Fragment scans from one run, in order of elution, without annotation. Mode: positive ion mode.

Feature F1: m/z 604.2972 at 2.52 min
136.047 61 / 169.109 75 / 197.107 73 / 227.083 87 / 233.110 76 / 261.107 100 / 326.159 88 / 360.182 37 / 489.230 71 / 604.297 37

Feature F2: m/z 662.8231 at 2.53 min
110.039 27 / 116.039 18 / 203.081 66 / 231.079 35 / 245.059 22 / 253.113 23 / 346.114 28 / 475.162 16 / 605.291 24 / 662.823 100

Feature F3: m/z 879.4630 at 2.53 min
155.055 10 / 302.157 7 / 357.167 16 / 454.224 100 / 455.227 21 / 511.248 48 / 512.250 12 / 523.284 10 / 721.391 13 / 879.462 74

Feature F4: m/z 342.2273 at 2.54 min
70.026 30 / 86.060 16 / 183.126 13 / 229.135 100 / 230.138 11

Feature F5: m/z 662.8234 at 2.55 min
110.039 41 / 116.039 28 / 203.081 95 / 231.079 53 / 244.111 28 / 245.060 33 / 253.112 31 / 346.114 39 / 605.290 27 / 662.822 100

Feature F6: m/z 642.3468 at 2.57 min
115.055 16 / 198.102 25 / 226.100 100 / 227.102 13 / 355.151 45 / 357.166 18 / 375.178 10 / 455.209 17 / 472.235 94 / 473.238 26

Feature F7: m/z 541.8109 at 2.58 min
70.026 13 / 129.072 17 / 147.049 30 / 216.078 28 / 233.110 30 / 244.111 100 / 245.113 16 / 261.107 19 / 286.161 13 / 315.154 13

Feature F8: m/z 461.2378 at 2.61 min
70.026 18 / 101.037 7 / 110.039 6 / 157.071 50 / 158.074 5 / 183.126 5 / 205.079 21 / 223.136 6 / 229.136 100 / 230.139 15

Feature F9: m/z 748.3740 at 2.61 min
217.114 24 / 226.136 12 / 233.077 13 / 244.148 100 / 245.111 14 / 245.151 13 / 261.074 23 / 488.282 35 / 489.286 11 / 748.372 64

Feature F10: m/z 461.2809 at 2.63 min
70.026 23 / 110.039 55 / 157.071 54 / 178.110 27 / 183.126 15 / 205.079 23 / 223.136 57 / 229.136 100 / 230.139 16 / 251.133 31

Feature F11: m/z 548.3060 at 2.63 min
70.026 22 / 86.060 9 / 136.047 51 / 183.126 100 / 184.129 13 / 189.101 23 / 211.124 52 / 235.125 24 / 286.162 81 / 287.165 15

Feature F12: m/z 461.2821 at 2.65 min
70.026 13 / 86.060 12 / 110.039 100 / 157.071 13 / 178.110 46 / 183.126 18 / 223.136 96 / 224.139 16 / 229.136 28 / 251.133 52

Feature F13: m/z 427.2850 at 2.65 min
70.026 20 / 72.042 6 / 86.060 12 / 169.109 15 / 183.126 9 / 185.142 17 / 197.106 5 / 211.124 8 / 215.119 100 / 216.122 13

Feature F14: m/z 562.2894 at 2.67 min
70.026 7 / 104.020 12 / 130.057 7 / 175.084 12 / 185.069 22 / 203.082 12 / 229.136 100 / 230.139 16 / 360.186 7

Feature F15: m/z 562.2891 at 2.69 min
70.026 8 / 104.020 12 / 130.057 6 / 141.038 4 / 175.084 12 / 185.069 22 / 203.082 13 / 229.136 100 / 230.139 15 / 360.185 7

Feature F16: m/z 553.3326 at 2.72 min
183.126 14 / 211.124 16 / 212.083 39 / 229.136 100 / 230.139 15 / 309.133 16 / 325.175 17 / 357.203 15 / 440.244 16 / 553.332 17

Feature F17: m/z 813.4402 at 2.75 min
183.126 39 / 211.124 48 / 217.099 57 / 229.136 38 / 312.179 100 / 318.154 42 / 320.148 44 / 454.261 43 / 528.300 85 / 597.324 51

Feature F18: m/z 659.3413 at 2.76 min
70.026 7 / 171.088 5 / 217.114 25 / 245.096 100 / 246.100 13 / 268.150 9 / 392.173 6 / 489.230 14 / 490.233 4

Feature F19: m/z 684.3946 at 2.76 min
86.060 8 / 213.067 9 / 215.119 21 / 230.095 100 / 231.097 12 / 243.116 97 / 244.119 13 / 356.208 47 / 357.211 10 / 455.281 10

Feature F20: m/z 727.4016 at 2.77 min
155.055 21 / 186.101 15 / 245.097 19 / 284.110 100 / 285.112 14 / 315.154 16 / 369.204 28 / 397.200 46 / 514.283 97 / 515.286 30

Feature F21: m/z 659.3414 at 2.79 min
70.026 6 / 171.088 4 / 217.114 24 / 245.096 100 / 246.099 13 / 268.150 8 / 392.173 6 / 489.230 12

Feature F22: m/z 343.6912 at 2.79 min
70.026 52 / 112.055 27 / 155.055 20 / 157.082 18 / 169.084 52 / 186.112 24 / 197.081 39 / 214.110 100 / 229.136 47 / 311.170 19

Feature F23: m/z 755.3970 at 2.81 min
184.085 13 / 212.083 68 / 229.136 100 / 230.139 13 / 244.112 25 / 316.138 8 / 343.187 9 / 440.244 72 / 441.247 19 / 527.243 8

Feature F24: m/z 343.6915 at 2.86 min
70.026 57 / 112.055 28 / 155.055 22 / 157.082 17 / 169.084 52 / 186.112 25 / 197.082 38 / 214.110 100 / 229.136 45 / 311.170 19

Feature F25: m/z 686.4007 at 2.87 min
169.084 6 / 197.082 8 / 226.100 6 / 229.136 17 / 230.095 8 / 413.222 7 / 428.207 7 / 573.313 13 / 669.374 13 / 686.401 100

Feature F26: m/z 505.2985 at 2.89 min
70.026 13 / 86.060 6 / 136.047 40 / 183.126 7 / 229.136 100 / 230.139 15 / 249.142 14

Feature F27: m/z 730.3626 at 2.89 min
70.026 9 / 129.073 9 / 147.086 12 / 217.114 27 / 226.136 16 / 244.148 100 / 245.151 13 / 340.122 20 / 488.283 14 / 730.362 87

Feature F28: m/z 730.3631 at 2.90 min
70.026 11 / 129.073 9 / 147.086 12 / 217.114 28 / 226.136 17 / 244.148 100 / 245.151 13 / 340.122 21 / 488.283 13 / 730.362 78

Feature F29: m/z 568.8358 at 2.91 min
70.026 9 / 129.073 8 / 133.032 6 / 213.067 15 / 226.100 22 / 230.095 100 / 231.094 13 / 339.192 15 / 468.241 24 / 469.240 8

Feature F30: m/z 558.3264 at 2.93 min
70.026 10 / 126.025 6 / 136.047 6 / 171.125 8 / 195.091 5 / 199.122 4 / 263.123 100 / 264.126 18 / 360.182 81 / 361.185 22

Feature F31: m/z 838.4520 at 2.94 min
183.126 16 / 230.095 40 / 245.111 14 / 252.118 17 / 337.213 68 / 365.209 73 / 594.324 100 / 595.327 31 / 609.339 28 / 838.451 69

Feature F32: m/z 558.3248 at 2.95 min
70.026 11 / 136.047 22 / 155.055 8 / 217.113 13 / 244.148 10 / 263.123 100 / 264.126 19 / 337.212 13 / 360.182 81 / 361.185 22

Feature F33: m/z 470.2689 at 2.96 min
70.026 16 / 127.057 8 / 155.055 13 / 183.126 6 / 217.114 17 / 229.136 100 / 230.139 12 / 245.111 6 / 342.191 8 / 410.244 9

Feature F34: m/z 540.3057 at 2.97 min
70.026 11 / 86.060 13 / 155.091 14 / 183.089 13 / 200.118 68 / 215.119 100 / 216.122 13 / 308.184 15 / 409.237 12 / 537.301 12

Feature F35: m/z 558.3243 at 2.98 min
70.026 11 / 136.047 16 / 171.125 8 / 217.114 10 / 244.148 8 / 263.123 100 / 264.126 19 / 337.212 10 / 360.182 81 / 361.185 22

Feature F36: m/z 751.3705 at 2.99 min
169.109 36 / 197.107 42 / 233.110 37 / 261.107 60 / 263.123 89 / 326.159 68 / 343.187 69 / 360.182 33 / 489.230 100 / 751.369 72

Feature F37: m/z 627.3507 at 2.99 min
155.055 29 / 217.114 26 / 229.136 100 / 230.139 13 / 245.111 19 / 286.162 45 / 383.220 97 / 384.223 23 / 530.295 9 / 627.350 13

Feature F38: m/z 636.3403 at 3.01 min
116.039 10 / 120.050 15 / 233.110 100 / 233.147 12 / 234.113 15 / 261.107 63 / 261.144 11 / 262.111 11 / 279.119 18 / 376.178 25

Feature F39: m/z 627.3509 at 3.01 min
155.055 30 / 217.114 27 / 229.136 100 / 230.139 13 / 245.111 19 / 286.162 45 / 383.220 91 / 384.223 21 / 530.295 9 / 627.350 12

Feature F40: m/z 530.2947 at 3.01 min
70.026 10 / 120.050 8 / 127.057 34 / 155.055 47 / 156.058 4 / 183.126 5 / 229.136 100 / 230.139 15 / 284.125 8 / 302.137 5

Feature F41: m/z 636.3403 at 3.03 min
116.039 12 / 120.050 17 / 136.047 12 / 233.110 100 / 233.147 15 / 234.113 15 / 261.108 61 / 261.144 13 / 279.120 19 / 376.178 23

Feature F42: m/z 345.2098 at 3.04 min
70.026 24 / 110.039 100 / 116.039 16 / 166.036 16 / 178.110 38 / 223.136 96 / 224.139 14 / 229.136 28 / 251.133 95 / 252.136 14

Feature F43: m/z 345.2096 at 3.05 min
70.026 26 / 110.039 100 / 116.039 18 / 166.036 18 / 178.110 39 / 223.136 98 / 224.139 13 / 229.136 28 / 251.133 100 / 252.136 16

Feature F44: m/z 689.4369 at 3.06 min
110.039 15 / 183.126 16 / 211.124 19 / 223.136 38 / 229.136 100 / 230.139 12 / 251.134 49 / 439.286 21 / 461.282 14 / 689.435 25

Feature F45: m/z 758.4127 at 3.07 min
199.086 11 / 217.114 20 / 227.084 30 / 245.111 14 / 268.150 10 / 344.171 100 / 345.174 18 / 491.246 7 / 588.302 28 / 589.304 12

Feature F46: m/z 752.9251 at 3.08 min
215.119 100 / 226.100 20 / 316.174 15 / 340.151 39 / 344.172 28 / 453.241 40 / 635.352 21 / 638.352 28 / 653.363 45 / 654.366 16

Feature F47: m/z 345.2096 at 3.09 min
70.026 27 / 110.039 100 / 138.038 10 / 178.110 39 / 183.126 10 / 223.136 99 / 224.139 14 / 229.136 28 / 251.133 85 / 252.136 12

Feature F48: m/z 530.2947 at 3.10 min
70.026 19 / 86.060 7 / 120.050 6 / 127.057 27 / 155.055 38 / 169.109 8 / 183.126 6 / 229.136 100 / 230.139 20 / 284.125 5

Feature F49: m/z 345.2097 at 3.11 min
70.026 26 / 86.060 11 / 110.039 100 / 178.110 38 / 183.126 12 / 223.136 91 / 224.139 14 / 229.136 28 / 251.133 86 / 252.137 13

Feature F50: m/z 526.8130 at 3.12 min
70.026 14 / 86.060 9 / 155.056 8 / 169.109 6 / 229.136 100 / 230.139 14 / 313.680 8 / 441.757 9 / 442.259 6 / 523.333 6

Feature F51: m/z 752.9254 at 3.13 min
215.119 100 / 216.122 13 / 226.100 19 / 316.174 14 / 340.151 37 / 453.241 35 / 635.352 16 / 638.352 26 / 653.363 37 / 654.366 14

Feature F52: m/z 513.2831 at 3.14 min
120.050 15 / 171.125 32 / 217.114 16 / 245.097 100 / 246.101 14 / 342.171 32 / 427.264 16 / 455.260 35 / 456.264 11 / 472.288 17

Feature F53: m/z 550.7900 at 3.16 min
136.047 23 / 155.055 17 / 183.126 18 / 213.067 16 / 217.114 16 / 230.095 100 / 231.098 13 / 235.126 19 / 337.213 38 / 365.209 25

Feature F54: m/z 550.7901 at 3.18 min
136.047 23 / 155.055 17 / 183.126 19 / 213.067 17 / 217.114 16 / 230.095 100 / 231.098 13 / 235.126 19 / 337.213 40 / 365.209 27

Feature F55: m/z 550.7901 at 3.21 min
136.047 25 / 155.055 17 / 183.126 21 / 213.067 18 / 217.114 16 / 230.095 100 / 235.126 19 / 252.118 14 / 337.213 41 / 365.209 26

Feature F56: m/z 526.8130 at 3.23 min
70.026 14 / 86.060 10 / 130.036 6 / 155.055 8 / 169.109 7 / 183.126 10 / 229.136 100 / 230.139 14 / 313.679 8 / 441.757 8

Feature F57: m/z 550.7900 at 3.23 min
70.026 21 / 136.047 29 / 155.055 19 / 183.126 30 / 217.114 19 / 229.136 27 / 230.095 100 / 235.126 20 / 337.213 44 / 365.210 29

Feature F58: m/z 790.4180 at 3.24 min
120.050 10 / 155.055 14 / 229.136 67 / 233.110 18 / 261.107 22 / 286.162 30 / 383.220 100 / 384.224 21 / 530.295 15 / 790.417 74

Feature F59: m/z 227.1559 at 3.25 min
72.005 7 / 86.060 97 / 98.062 12 / 113.003 10 / 114.060 31 / 154.132 100 / 155.136 7 / 182.130 19 / 199.159 9 / 227.156 6

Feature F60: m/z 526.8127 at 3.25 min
70.026 17 / 86.060 12 / 130.036 14 / 155.055 9 / 183.126 11 / 211.123 7 / 229.136 100 / 230.139 14 / 263.122 9 / 300.157 9

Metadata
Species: Paenibacillus
Instrument: impact HD
Preparation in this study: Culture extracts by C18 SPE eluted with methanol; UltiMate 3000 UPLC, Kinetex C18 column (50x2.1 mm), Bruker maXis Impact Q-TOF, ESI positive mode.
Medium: BHI
Time: 48 h
Material: bacterial culture extract
Treatment: coffee extract
Dataset: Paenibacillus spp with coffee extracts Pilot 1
